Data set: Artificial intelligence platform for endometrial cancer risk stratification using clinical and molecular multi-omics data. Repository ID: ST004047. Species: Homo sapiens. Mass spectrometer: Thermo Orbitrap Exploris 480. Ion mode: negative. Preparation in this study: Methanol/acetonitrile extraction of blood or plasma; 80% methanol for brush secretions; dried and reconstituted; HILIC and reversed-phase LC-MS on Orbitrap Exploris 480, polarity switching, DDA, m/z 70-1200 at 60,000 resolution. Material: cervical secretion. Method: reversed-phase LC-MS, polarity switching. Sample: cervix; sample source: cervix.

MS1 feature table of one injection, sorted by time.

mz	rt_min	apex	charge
511.017	0.62	1.0e6	-
593.020	0.62	8.0e5	-
347.011	0.62	7.2e5	-
101.061	0.62	4.9e5	-
952.974	0.62	4.5e5	-
921.031	0.62	3.6e5	-
1037.030	0.62	3.4e5	-
675.023	0.63	7.8e5	-
757.025	0.63	6.4e5	-
881.049	0.63	6.2e5	-
473.110	0.63	5.7e5	-
955.028	0.63	4.7e5	-
783.025	0.63	4.0e5	-
131.083	0.63	4.0e5	-
846.030	0.63	3.1e5	-
865.027	0.63	3.0e5	-
634.992	0.63	2.9e5	-
992.994	0.64	2.8e6	-
500.977	0.64	2.5e6	-
1125.052	0.64	2.4e6	-
627.017	0.64	2.1e6	1
381.009	0.64	2.1e6	-
545.014	0.64	1.8e6	1
79.449	0.64	1.7e6	-
709.019	0.64	1.5e6	1
373.010	0.64	1.3e6	-
537.016	0.64	1.2e6	-
72.113	0.64	1.1e6	-
418.974	0.64	1.1e6	-
455.013	0.64	1.1e6	-
642.991	0.64	9.6e5	-
291.007	0.64	8.8e5	-
911.994	0.64	8.6e5	-
873.024	0.64	8.6e5	1
969.034	0.64	8.4e5	-
619.019	0.64	8.2e5	-
1092.039	0.64	7.8e5	-
213.085	0.64	7.5e5	-
844.962	0.64	7.4e5	-
724.993	0.64	7.3e5	-
857.048	0.64	7.2e5	-
88.561	0.64	7.1e5	-
701.021	0.64	7.0e5	-
830.988	0.64	6.9e5	-
1133.039	0.64	6.1e5	-
1061.026	0.64	6.0e5	-
1010.033	0.64	5.7e5	-
238.994	0.64	5.5e5	-
1051.036	0.64	5.4e5	-
928.032	0.64	5.3e5	-
90.336	0.64	5.2e5	-
887.032	0.64	5.1e5	-
719.119	0.64	4.3e5	-
1018.523	0.64	4.1e5	-
888.999	0.64	4.0e5	-
695.042	0.64	3.2e5	-
106.784	0.64	3.0e5	-
971.001	0.64	2.9e5	-
209.004	0.64	2.8e5	-
79.561	0.64	2.7e5	-
82.999	0.64	2.7e5	-
156.991	0.65	2.7e6	-
227.101	0.65	1.4e6	-
367.028	0.65	8.5e5	-
145.098	0.65	6.9e5	-
937.004	0.65	5.8e5	-
391.107	0.65	4.7e5	-
856.003	0.65	2.8e5	-
610.988	0.66	2.9e6	-
706.968	0.66	2.9e6	-
250.031	0.66	2.4e6	-
772.997	0.66	1.9e6	-
692.991	0.66	1.7e6	-
282.958	0.66	7.4e5	-
478.899	0.67	2.7e6	-
538.855	0.67	2.6e6	-
356.908	0.67	2.5e6	-
562.899	0.67	2.3e6	-
438.911	0.67	2.2e6	-
496.870	0.67	2.2e6	-
494.873	0.67	2.2e6	-
578.873	0.67	2.0e6	-
576.876	0.67	1.8e6	-
620.857	0.67	1.7e6	-
342.931	0.67	1.6e6	-
718.835	0.67	1.6e6	-
696.787	0.67	1.6e6	-
636.832	0.67	1.6e6	-
634.834	0.67	1.4e6	-
296.952	0.67	1.2e6	-
692.793	0.67	1.2e6	-
678.816	0.67	1.2e6	-
618.860	0.67	1.1e6	-
710.765	0.67	9.0e5	-
192.958	0.67	8.9e5	-
482.893	0.67	8.1e5	-
652.806	0.67	8.0e5	-
510.847	0.67	7.0e5	-
594.847	0.67	6.1e5	-
358.905	0.67	5.9e5	-
622.854	0.67	5.5e5	-
306.822	0.68	2.9e6	-
372.851	0.68	2.8e6	-
412.870	0.68	2.7e6	-
414.867	0.68	2.6e6	-
530.784	0.68	2.6e6	-
554.829	0.68	2.5e6	-
236.884	0.68	2.5e6	-
310.816	0.68	2.4e6	-
390.822	0.68	2.4e6	-
400.890	0.68	2.3e6	-
174.931	0.68	2.2e6	-
456.852	0.68	2.1e6	-
536.858	0.68	1.9e6	-
670.746	0.68	1.9e6	-
514.810	0.68	1.8e6	-
506.740	0.68	1.8e6	-
646.701	0.68	1.8e6	-
350.804	0.68	1.8e6	-
588.743	0.68	1.8e6	-
612.787	0.68	1.8e6	-
694.790	0.68	1.8e6	-
552.832	0.68	1.7e6	-
596.813	0.68	1.5e6	-
334.861	0.68	1.5e6	-
470.829	0.68	1.5e6	-
490.765	0.68	1.5e6	-
388.825	0.68	1.5e6	-
226.816	0.68	1.5e6	-
528.787	0.68	1.4e6	-
508.737	0.68	1.4e6	-
614.785	0.68	1.4e6	-
176.928	0.68	1.4e6	-
624.654	0.68	1.4e6	-
432.807	0.68	1.4e6	-
296.839	0.68	1.3e6	-
556.826	0.68	1.3e6	-
272.908	0.68	1.2e6	-
540.852	0.68	1.2e6	-
664.672	0.68	1.1e6	-
566.696	0.68	1.1e6	-
392.819	0.68	1.1e6	-
448.781	0.68	1.1e6	-
260.928	0.68	1.1e6	-
492.763	0.68	1.1e6	-
250.861	0.68	1.0e6	-
522.714	0.68	1.0e6	-
248.864	0.68	9.8e5	-
564.698	0.68	9.6e5	-
214.836	0.68	9.5e5	-
640.628	0.68	9.5e5	-
594.816	0.68	9.5e5	-
622.657	0.68	9.5e5	-
504.743	0.68	9.2e5	-
458.849	0.68	9.2e5	-
352.801	0.68	9.1e5	-
186.038	0.68	9.0e5	-
606.714	0.68	8.9e5	-
416.864	0.68	8.9e5	-
638.632	0.68	8.8e5	-
510.734	0.68	8.7e5	-
434.804	0.68	8.4e5	-
450.778	0.68	8.4e5	-
524.711	0.68	8.3e5	-
512.843	0.68	8.2e5	-
706.656	0.68	8.1e5	-
368.775	0.68	8.0e5	-
474.823	0.68	7.9e5	-
366.778	0.68	7.8e5	-
446.784	0.68	7.8e5	-
626.651	0.68	7.2e5	-
348.807	0.68	7.0e5	-
132.946	0.68	6.7e5	-
548.724	0.68	6.5e5	-
274.905	0.68	6.4e5	-
568.692	0.68	6.3e5	-
704.660	0.68	6.1e5	-
488.769	0.68	6.0e5	-
312.814	0.68	5.7e5	-
498.867	0.68	5.5e5	-
494.760	0.68	5.3e5	-
606.682	0.68	5.3e5	-
582.669	0.68	5.1e5	-
342.983	0.68	3.3e5	-
452.020	0.70	2.2e6	-
239.077	0.70	1.9e6	-
379.886	0.70	1.4e6	-
403.931	0.70	1.0e6	-
161.994	0.70	9.1e5	-
482.695	0.70	7.6e5	-
131.983	0.70	7.4e5	-
395.860	0.70	5.3e5	-
365.948	0.70	4.0e5	-
277.911	0.70	3.7e5	-
271.004	0.71	2.4e6	-
118.051	0.71	2.2e6	-
104.035	0.71	1.7e6	-
74.025	0.71	1.6e6	-
176.010	0.71	1.6e6	-
205.017	0.71	1.4e6	-
